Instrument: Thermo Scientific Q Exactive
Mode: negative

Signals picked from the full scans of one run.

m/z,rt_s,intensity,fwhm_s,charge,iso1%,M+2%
254.080,498,6.3e5,9,1,9,34
300.107,498,5.5e5,10,1,12,-
171.114,498,5.2e5,9,1,8,-
144.103,501,4.2e5,13,1,7,-
156.991,520,4.6e5,97,1,7,-
146.966,521,1.3e6,126,-,-,-
116.051,521,8.4e5,11,-,-,-
203.083,523,1.4e7,13,1,13,1
190.037,523,1.0e6,24,1,9,-
126.905,523,4.5e5,68,-,-,-
164.072,524,1.7e8,16,1,10,-
147.045,524,6.6e6,16,1,11,-
121.029,524,2.6e6,625,1,9,-
246.075,524,2.5e6,17,1,10,-
351.133,524,6.8e5,14,1,16,-
204.064,524,5.8e5,18,1,9,-
445.091,524,4.7e5,11,1,21,32
340.034,526,8.1e5,16,1,12,36
123.902,526,6.6e5,20,-,-,-
115.040,526,6.0e5,124,-,-,-
165.069,526,5.9e5,16,1,10,12
164.005,527,1.8e6,6,1,6,-
106.041,527,4.5e5,7,-,-,-
164.005,530,1.1e6,7,1,16,-
126.905,531,4.2e5,168,-,-,-
142.020,533,5.6e5,179,-,-,-
156.991,533,4.8e5,102,-,-,-
83.025,535,5.7e5,117,-,-,-
89.024,545,2.2e6,203,1,4,-
115.040,545,5.2e5,4,-,-,-
212.090,548,3.6e6,17,1,11,-
283.164,548,1.3e6,13,1,13,-
306.049,548,8.9e5,15,1,10,38
170.080,548,6.7e5,15,-,-,-
261.182,548,5.9e5,11,1,11,-
130.087,550,4.1e8,15,1,7,-
131.084,550,1.4e6,15,1,8,-
226.075,550,6.8e5,15,-,-,-
377.123,550,6.4e5,11,1,15,37
288.077,550,4.9e5,15,1,12,-
179.038,550,4.4e5,182,-,-,-
115.040,552,5.3e5,7,-,-,-
83.025,562,5.5e5,34,-,-,-
116.929,575,5.5e5,23,-,-,-
128.035,577,2.2e6,24,1,5,2
169.098,577,4.6e5,10,-,-,-
130.087,578,3.8e8,15,1,7,-
212.090,578,3.7e6,17,1,7,1
119.017,578,2.0e6,20,1,3,3
226.075,578,6.0e5,14,1,8,-
170.080,578,5.0e5,15,1,10,-
131.084,579,1.2e6,15,1,9,-
283.164,579,1.1e6,11,1,14,-
377.123,579,4.2e5,11,1,13,36
130.040,581,5.5e6,8,1,7,-
306.049,581,6.3e5,17,1,14,40
288.077,581,5.0e5,15,1,9,-
116.929,582,5.4e5,8,-,-,-
83.025,595,5.6e5,108,1,4,-
141.017,598,1.3e7,183,-,-,-
148.044,599,1.4e7,32,1,6,5
230.047,602,6.3e5,20,-,-,-
201.025,603,1.1e6,65,1,13,14
217.003,606,4.0e6,117,1,7,1
174.992,609,9.5e5,36,1,5,-
298.160,612,2.0e6,9,1,6,-
99.006,613,1.0e6,96,-,-,-
196.062,615,3.2e6,9,1,9,1
199.969,615,1.7e6,10,1,3,8
187.098,615,4.2e5,7,-,-,-
116.929,616,1.9e6,14,-,-,-
165.019,616,1.8e6,9,1,8,-
194.906,616,8.1e5,24,-,-,-
316.117,616,4.1e5,7,-,-,-
265.083,618,1.4e6,9,1,12,-
284.145,618,6.2e5,9,1,5,-
134.895,618,5.2e5,14,-,-,-
149.047,619,4.7e5,14,-,-,-
400.112,629,5.3e5,14,1,17,10
180.067,631,7.5e7,13,1,10,1
202.049,631,1.7e6,21,-,-,-
262.070,631,1.6e6,19,1,12,-
146.966,631,1.4e6,38,-,-,-
119.050,631,1.2e6,14,1,9,-
93.035,631,7.8e5,14,1,6,-
383.123,632,2.7e6,13,1,18,2
163.040,632,1.2e6,14,1,9,-
265.044,632,9.5e5,13,1,10,-
405.104,632,5.4e5,17,1,18,-
179.989,634,8.0e5,14,1,11,-
357.109,645,1.5e6,16,-,-,-
106.041,649,5.8e5,8,-,-,-
116.072,654,2.0e8,17,1,6,-
198.075,654,1.4e6,17,1,7,-
156.064,654,4.8e5,17,-,-,-
117.069,655,6.9e5,17,1,6,-
116.032,656,2.4e6,14,1,5,-
94.981,659,4.1e6,77,-,-,-
116.112,661,1.9e6,7,-,-,-
116.031,663,1.2e6,16,-,-,-
